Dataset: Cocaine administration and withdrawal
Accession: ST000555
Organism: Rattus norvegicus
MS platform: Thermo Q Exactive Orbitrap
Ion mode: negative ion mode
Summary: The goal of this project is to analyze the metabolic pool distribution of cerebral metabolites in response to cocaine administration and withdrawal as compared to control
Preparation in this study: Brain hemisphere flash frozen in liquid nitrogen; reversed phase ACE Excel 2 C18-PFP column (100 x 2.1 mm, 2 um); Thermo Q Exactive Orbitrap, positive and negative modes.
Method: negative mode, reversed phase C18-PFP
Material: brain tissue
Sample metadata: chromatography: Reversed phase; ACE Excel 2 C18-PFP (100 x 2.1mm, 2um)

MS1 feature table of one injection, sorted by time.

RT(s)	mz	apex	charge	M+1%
207	783.2	3.4e4	1	33
207	936.8	2.6e4	-	-
207	866.9	1.8e4	-	-
207	924.8	9.6e3	1	59
207	951.9	9.5e3	-	-
207	882.9	7.1e3	-	-
207	953.8	6.0e3	1	55
207	411.2	5.9e3	-	-
207	994.0	5.7e3	-	-
208	937.4	2.5e4	1	26
208	596.5	2.4e4	-	-
208	925.3	1.4e4	1	39
208	381.2	1.2e4	1	24
208	948.3	8.9e3	-	-
208	978.7	8.6e3	1	71
208	989.9	8.2e3	1	86
208	907.2	7.0e3	1	58
208	809.6	6.4e3	1	49
208	905.9	6.2e3	-	-
208	433.2	1.0e4	1	33
208	893.9	5.9e3	-	-
209	836.5	2.1e4	1	44
209	493.4	9.4e3	-	-
209	443.3	7.8e3	1	42
209	956.1	1.8e4	1	37
209	386.3	1.1e4	1	42
209	708.6	9.4e3	-	-
209	491.4	7.0e3	-	-
210	995.6	1.9e4	1	38
210	792.3	6.3e3	-	-
210	477.3	6.2e3	1	43
210	801.7	3.9e4	1	40
210	195.1	1.0e4	1	17
210	239.0	8.2e3	1	28
210	323.2	7.8e3	-	-
210	663.6	7.0e3	-	-
210	848.5	6.6e3	1	87
210	390.2	5.7e3	-	-
211	802.1	2.3e4	-	-
211	467.1	1.2e4	1	32
211	812.7	8.7e3	-	-
211	871.3	5.5e3	-	-
211	375.1	1.8e4	-	-
211	372.2	5.6e3	-	-
212	820.2	8.2e3	-	-
212	723.3	7.4e3	1	43
212	964.7	6.3e3	1	47
212	708.5	1.3e4	-	-
212	415.3	8.2e3	-	-
212	207.1	6.9e3	-	-
212	739.4	6.1e3	-	-
212	820.6	5.6e3	-	-
213	377.2	1.2e4	1	37
213	511.3	6.5e3	-	-
213	872.7	1.2e4	-	-
213	682.2	9.9e3	-	-
214	344.2	9.0e3	-	-
214	959.7	2.2e4	1	66
214	639.6	1.0e4	-	-
215	375.1	1.6e4	1	31
215	944.3	9.3e3	1	74
215	888.3	5.4e3	-	-
216	527.1	2.2e4	1	33
216	487.3	1.5e4	1	38
216	473.4	1.3e4	1	34
216	865.9	5.8e3	-	-
216	909.0	7.8e3	1	58
216	301.3	6.8e3	-	-
217	457.2	3.6e4	1	33
217	880.0	6.2e3	1	75
217	960.9	5.7e3	-	-
217	865.2	1.4e4	1	31
217	880.5	9.6e3	-	-
217	996.3	8.9e3	-	-
217	917.9	6.1e3	1	78
218	996.8	1.1e4	-	-
218	742.4	9.1e3	-	-
218	940.9	6.3e3	-	-
218	928.2	5.9e3	1	73
219	794.7	3.2e4	1	32
219	805.7	1.3e4	1	26
219	428.3	8.4e3	-	-
219	329.2	5.7e3	-	-
219	995.4	9.1e3	-	-
219	981.3	8.1e3	-	-
219	321.2	5.8e3	-	-
219	936.1	5.7e3	-	-
220	410.3	2.4e4	-	-
220	411.3	2.0e4	1	19
220	836.4	9.7e3	-	-
220	898.6	6.6e3	1	50
220	933.4	6.1e3	-	-
221	903.4	2.1e4	1	61
221	926.7	2.0e4	1	36
221	837.2	9.5e3	-	-
221	408.2	8.0e3	-	-
221	405.3	6.6e3	-	-
221	143.1	1.8e4	1	18
221	836.7	1.0e4	-	-
221	944.8	8.6e3	-	-
